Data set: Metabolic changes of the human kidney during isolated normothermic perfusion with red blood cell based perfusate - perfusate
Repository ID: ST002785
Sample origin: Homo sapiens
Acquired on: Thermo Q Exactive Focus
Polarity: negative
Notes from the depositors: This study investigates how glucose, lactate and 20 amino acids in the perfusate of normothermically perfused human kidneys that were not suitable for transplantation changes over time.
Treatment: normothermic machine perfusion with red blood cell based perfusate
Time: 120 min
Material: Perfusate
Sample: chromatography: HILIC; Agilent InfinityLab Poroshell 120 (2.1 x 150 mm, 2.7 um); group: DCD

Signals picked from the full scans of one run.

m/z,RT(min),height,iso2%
185.093,7.99,8.5e4,-
267.072,7.99,5.2e4,-
124.066,8.01,7.5e4,-
117.056,8.02,4.2e4,-
344.135,8.03,1.2e5,-
347.084,8.03,7.5e4,-
270.091,8.03,5.9e4,-
123.022,8.03,3.0e4,-
165.005,8.04,2.6e5,-
169.025,8.05,5.2e4,-
156.912,8.06,6.3e4,-
125.900,8.06,5.2e4,-
142.051,8.06,9.7e4,-
125.900,8.06,6.5e4,-
251.998,8.06,6.2e4,-
230.016,8.07,1.8e5,-
335.049,8.07,2.4e5,-
187.051,8.08,3.0e4,-
166.013,8.09,1.2e5,-
168.018,8.10,7.2e4,-
182.032,8.10,2.4e5,-
266.946,8.10,5.7e4,-
147.066,8.11,2.1e5,-
349.099,8.11,7.5e4,-
281.099,8.11,5.9e4,-
249.024,8.11,3.2e4,-
218.103,8.12,2.2e5,-
125.900,8.12,5.1e4,-
123.027,8.12,4.3e4,-
271.103,8.13,2.1e5,-
255.072,8.13,6.4e4,-
123.902,8.14,1.4e5,-
333.059,8.14,3.3e4,-
125.900,8.15,5.5e4,-
335.074,8.15,3.6e4,-
173.026,8.16,3.1e4,-
147.946,8.16,3.5e4,-
257.088,8.16,3.4e4,-
152.996,8.17,2.5e5,-
266.088,8.17,1.8e5,-
